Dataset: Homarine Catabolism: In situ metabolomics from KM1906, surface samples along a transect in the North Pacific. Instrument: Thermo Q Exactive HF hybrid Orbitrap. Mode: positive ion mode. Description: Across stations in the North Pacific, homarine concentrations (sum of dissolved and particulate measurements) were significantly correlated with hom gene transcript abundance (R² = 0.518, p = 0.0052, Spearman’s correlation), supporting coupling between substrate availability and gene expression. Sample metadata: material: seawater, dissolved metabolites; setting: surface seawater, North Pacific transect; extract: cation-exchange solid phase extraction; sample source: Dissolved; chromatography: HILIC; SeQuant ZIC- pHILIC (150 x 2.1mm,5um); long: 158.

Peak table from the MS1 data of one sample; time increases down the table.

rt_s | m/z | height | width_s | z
4 | 91.042 | 9.1e4 | 6 | -
4 | 108.045 | 8.7e4 | 6 | -
4 | 99.056 | 8.7e4 | 8 | -
4 | 155.107 | 7.3e4 | 7 | -
4 | 167.107 | 6.3e4 | 7 | -
4 | 107.071 | 5.8e4 | 11 | -
4 | 214.902 | 3.8e4 | 5 | -
4 | 215.164 | 3.4e4 | 14 | -
6 | 123.478 | 8.5e4 | 6 | -
7 | 133.097 | 7.2e4 | 5 | -
7 | 110.060 | 5.6e4 | 12 | -
7 | 69.045 | 3.5e4 | 23 | -
7 | 138.055 | 3.5e4 | 6 | -
8 | 133.134 | 8.8e4 | 20 | -
8 | 158.094 | 5.4e4 | 3 | -
8 | 106.066 | 3.4e4 | 12 | -
9 | 410.161 | 6.6e4 | 6 | -
9 | 141.113 | 5.5e4 | 4 | -
9 | 95.069 | 5.0e4 | 6 | -
9 | 68.050 | 4.6e4 | 16 | -
9 | 289.248 | 4.2e4 | 15 | -
9 | 95.019 | 4.1e4 | 10 | -
9 | 71.050 | 4.1e4 | 4 | -
9 | 140.143 | 3.9e4 | 22 | -
9 | 230.085 | 3.8e4 | 5 | -
9 | 114.128 | 3.0e4 | 8 | -
10 | 363.088 | 8.4e4 | 11 | -
10 | 312.229 | 5.7e4 | 15 | -
10 | 408.146 | 4.3e4 | 11 | -
10 | 392.288 | 3.5e4 | 97 | -
10 | 126.092 | 2.9e4 | 20 | -
10 | 86.080 | 2.6e4 | 5 | -
10 | 436.177 | 2.4e4 | 12 | -
10 | 85.051 | 2.1e4 | 12 | -
11 | 358.201 | 7.7e4 | 63 | -
11 | 436.342 | 5.2e4 | 33 | -
11 | 382.130 | 3.0e4 | 25 | -
11 | 134.097 | 2.8e4 | 16 | -
11 | 262.238 | 1.9e4 | 5 | -
12 | 306.181 | 1.9e4 | 10 | -
